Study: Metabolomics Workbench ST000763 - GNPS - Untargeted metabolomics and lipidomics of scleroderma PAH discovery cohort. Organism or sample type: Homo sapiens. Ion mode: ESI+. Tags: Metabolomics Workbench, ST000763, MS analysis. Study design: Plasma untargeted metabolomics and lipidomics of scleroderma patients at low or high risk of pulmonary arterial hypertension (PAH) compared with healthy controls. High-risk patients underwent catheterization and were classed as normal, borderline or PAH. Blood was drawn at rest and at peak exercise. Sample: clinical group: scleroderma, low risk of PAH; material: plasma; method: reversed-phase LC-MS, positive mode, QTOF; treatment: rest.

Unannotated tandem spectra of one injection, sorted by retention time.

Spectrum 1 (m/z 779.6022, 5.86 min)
strong (>30%): 184.0736 596.4703 720.4628
medium (5-30%): 574.4924 595.4736 706.5396 756.5522 757.5606 758.5575 759.5644

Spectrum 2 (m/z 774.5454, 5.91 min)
strong (>30%): 184.0741 716.5596
medium (5-30%): 577.5208 715.4734 766.5309
weak (<5%): 744.5701

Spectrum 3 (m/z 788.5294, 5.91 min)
strong (>30%): 184.0727 603.5372 647.5034 730.5888
medium (5-30%): 361.2779 599.5010 728.5145

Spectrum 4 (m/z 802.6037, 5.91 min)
strong (>30%): 219.1736 744.5552
medium (5-30%): 184.0736 220.1776 619.4716 743.4639 785.5296

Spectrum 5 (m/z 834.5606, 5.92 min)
strong (>30%): 184.0729 689.5002 776.5761
medium (5-30%): 185.0755 578.3806 688.4927 734.4945 788.5800
weak (<5%): 565.3740 718.5079

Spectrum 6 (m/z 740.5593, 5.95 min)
strong (>30%): 599.5034 740.5530
medium (5-30%): 184.0741

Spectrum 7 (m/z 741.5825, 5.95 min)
strong (>30%): 184.0736 600.5082
medium (5-30%): 185.0763 599.4993

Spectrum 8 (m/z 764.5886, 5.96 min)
strong (>30%): 623.5049
medium (5-30%): 184.0738 337.2750 706.5358

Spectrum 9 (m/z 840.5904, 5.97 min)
strong (>30%): 782.5706 840.5978
medium (5-30%): 184.0737

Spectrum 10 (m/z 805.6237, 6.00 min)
strong (>30%): 184.0732 805.6149
medium (5-30%): 622.4903 746.4812 782.5688
weak (<5%): 600.5105 621.4880 732.5518 745.4762 769.4813

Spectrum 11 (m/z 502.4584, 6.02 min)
strong (>30%): 257.2099 285.2419 467.4107
medium (5-30%): 485.4162 502.4578
weak (<5%): 211.2032

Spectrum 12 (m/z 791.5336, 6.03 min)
strong (>30%): 184.0729 733.5541
medium (5-30%): 185.0782 650.5237 695.4625 732.5401 754.5272 754.5552 758.5654 759.5671

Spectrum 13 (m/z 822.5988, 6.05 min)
strong (>30%): 822.5985
medium (5-30%): 184.0731 764.5632
weak (<5%): 198.0912 806.5552

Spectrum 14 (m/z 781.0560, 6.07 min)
strong (>30%): 184.0735 732.5567 733.5565 754.5342 755.5381 781.0551
medium (5-30%): 550.3280 695.4668 769.4629 770.4816

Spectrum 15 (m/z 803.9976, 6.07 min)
strong (>30%): 184.0731 782.5706 783.5729 784.5760
medium (5-30%): 185.0779 621.4886 745.4753
weak (<5%): 780.5620

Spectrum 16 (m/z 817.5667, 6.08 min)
strong (>30%): 184.0732 759.5729 806.5677
medium (5-30%): 628.5330 645.4807 758.5667 769.4758 807.5736 808.5801 809.5832

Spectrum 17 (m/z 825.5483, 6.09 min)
strong (>30%): 825.5578
medium (5-30%): 184.0717 550.3358 767.5807
weak (<5%): 478.3328 642.5121 661.4257 766.4974 766.5677 807.5693

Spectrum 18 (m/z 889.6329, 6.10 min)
strong (>30%): 629.5502 806.5662

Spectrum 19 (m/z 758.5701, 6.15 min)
strong (>30%): 184.0718 758.5647
medium (5-30%): 756.1489
weak (<5%): 86.0972 124.9994 184.8573 184.9658 185.0637 185.1668 496.3391

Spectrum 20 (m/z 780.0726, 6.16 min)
strong (>30%): 184.0737 758.5698 759.5729 760.5781
medium (5-30%): 185.0764 597.4857 721.4786

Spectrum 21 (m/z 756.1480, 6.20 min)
strong (>30%): 184.0729
medium (5-30%): 185.0760

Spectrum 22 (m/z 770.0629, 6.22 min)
strong (>30%): 184.0734 758.5693 759.5728
medium (5-30%): 597.4857 598.4883 721.4766 722.4805 760.5784 770.0579

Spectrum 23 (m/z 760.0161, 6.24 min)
strong (>30%): 184.0729
medium (5-30%): 124.9996 185.0759

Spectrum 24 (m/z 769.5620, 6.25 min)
strong (>30%): 184.0726 758.5687
medium (5-30%): 185.0766 597.4852 721.4777 759.5720

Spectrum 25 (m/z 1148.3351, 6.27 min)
strong (>30%): 758.5693 780.5496 1148.3296
medium (5-30%): 184.0753 597.4860 759.5623 782.5436 784.5915 785.5955 808.5835

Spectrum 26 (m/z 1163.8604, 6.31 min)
strong (>30%): 758.5682 784.5845 785.5880
medium (5-30%): 184.0732 759.5733 786.5934

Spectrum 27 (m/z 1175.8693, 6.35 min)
strong (>30%): 784.5854 785.5858
medium (5-30%): 184.0738 758.5705 759.5634 782.5676 806.5629 807.5660 808.5762 809.5970

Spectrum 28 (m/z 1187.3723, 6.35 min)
strong (>30%): 784.5837 806.5664
medium (5-30%): 184.0719 747.4903 785.5908 807.5725 808.5845 1187.3595
weak (<5%): 623.4971 772.5877

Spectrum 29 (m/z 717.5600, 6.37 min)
strong (>30%): 576.5066
medium (5-30%): 184.0729 575.5018

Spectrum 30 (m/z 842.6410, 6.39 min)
strong (>30%): 784.5858
medium (5-30%): 184.0731 842.6351

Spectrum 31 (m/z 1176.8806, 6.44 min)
strong (>30%): 784.5836 785.5885
medium (5-30%): 184.0713 731.6205 753.5835 766.5797 767.5883 768.5765 786.5850 788.5618

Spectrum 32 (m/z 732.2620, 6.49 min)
strong (>30%): 184.0735
medium (5-30%): 185.0769

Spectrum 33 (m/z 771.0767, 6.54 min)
strong (>30%): 184.0733
medium (5-30%): 185.0759 186.0770

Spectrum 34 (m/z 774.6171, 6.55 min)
strong (>30%): 184.0733 385.2740 390.2760
medium (5-30%): 185.0762 186.0781 508.2836 633.5218
weak (<5%): 756.5341

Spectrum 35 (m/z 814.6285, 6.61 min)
strong (>30%): 758.5666 814.6258
medium (5-30%): 184.0731

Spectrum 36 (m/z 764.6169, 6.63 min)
strong (>30%): 184.0731 185.0761 186.0773 579.5331
medium (5-30%): 187.0802 623.5096

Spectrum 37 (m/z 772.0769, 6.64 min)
strong (>30%): 184.0728 760.5850 761.5886
medium (5-30%): 185.0755 599.4990 600.5055 723.4932 724.4981 772.0764

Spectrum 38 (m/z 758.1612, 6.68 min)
strong (>30%): 184.0732
weak (<5%): 185.0770

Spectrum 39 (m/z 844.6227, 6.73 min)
strong (>30%): 786.5999 844.6248
medium (5-30%): 184.0731

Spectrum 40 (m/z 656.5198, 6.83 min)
strong (>30%): 337.2732 639.4934 656.5228
medium (5-30%): 267.2094 285.2203 335.2588 359.2584 591.3732 621.4874
weak (<5%): 201.1648

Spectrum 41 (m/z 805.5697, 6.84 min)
strong (>30%): 805.5751
medium (5-30%): 184.0729 502.3289 506.3608
weak (<5%): 603.5316 663.4345 718.5771 765.4719 786.5990 787.6112

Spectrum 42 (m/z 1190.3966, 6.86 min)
strong (>30%): 786.5980 808.5796 1190.3845
medium (5-30%): 184.0730 749.5039 787.6069 809.5856

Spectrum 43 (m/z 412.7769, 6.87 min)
strong (>30%): 319.1942
medium (5-30%): 323.2227 412.7778
weak (<5%): 321.2086

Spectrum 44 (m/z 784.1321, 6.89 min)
strong (>30%): 184.0730
medium (5-30%): 185.0754
weak (<5%): 781.5563

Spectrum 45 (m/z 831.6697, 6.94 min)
strong (>30%): 603.5323 744.5648 831.6627
medium (5-30%): 184.0734
weak (<5%): 648.5663 772.5652

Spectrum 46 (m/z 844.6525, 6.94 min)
strong (>30%): 786.6008
medium (5-30%): 184.0731

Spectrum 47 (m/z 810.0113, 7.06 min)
strong (>30%): 184.0733
medium (5-30%): 626.5145 750.5061 775.5289 784.5847 785.5833

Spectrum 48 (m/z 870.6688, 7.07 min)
strong (>30%): 812.6153
medium (5-30%): 184.0733

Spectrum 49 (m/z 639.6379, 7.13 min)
strong (>30%): 88.1130 639.6371
medium (5-30%): 534.5222 622.3072
weak (<5%): 264.2655 283.2633 311.2937 516.5146 552.5372

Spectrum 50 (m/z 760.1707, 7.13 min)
strong (>30%): 184.0731
medium (5-30%): 185.0759

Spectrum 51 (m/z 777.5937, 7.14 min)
strong (>30%): 385.2748 386.2774 392.2930 393.2950 636.5433
medium (5-30%): 509.2879 759.5511
weak (<5%): 308.3022 508.2859

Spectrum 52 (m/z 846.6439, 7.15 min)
strong (>30%): 788.6155 846.6406
medium (5-30%): 184.0733

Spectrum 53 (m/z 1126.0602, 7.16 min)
strong (>30%): 574.5196 1126.0525
medium (5-30%): 574.5396 788.6081 789.6211
weak (<5%): 834.5763

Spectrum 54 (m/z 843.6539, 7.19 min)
strong (>30%): 787.6040 843.6646
medium (5-30%): 184.0728 785.6505
weak (<5%): 786.5992

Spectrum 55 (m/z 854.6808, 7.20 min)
strong (>30%): 796.6169
medium (5-30%): 184.0727 854.6714
weak (<5%): 753.5593

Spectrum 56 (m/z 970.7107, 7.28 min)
strong (>30%): 628.6013 952.7098 970.7172
medium (5-30%): 264.2678 610.5880 646.6118 790.6487
weak (<5%): 262.2530

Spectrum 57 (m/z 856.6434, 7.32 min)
strong (>30%): 798.6353 856.6398
medium (5-30%): 184.0729

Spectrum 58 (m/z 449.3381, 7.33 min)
strong (>30%): 59.0626 449.3376
medium (5-30%): 419.3105

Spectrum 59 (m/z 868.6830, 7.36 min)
strong (>30%): 810.6084 812.6169 868.6752
medium (5-30%): 184.0734
weak (<5%): 809.5435 816.6293

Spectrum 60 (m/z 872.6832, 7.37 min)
strong (>30%): 814.6307
medium (5-30%): 184.0734
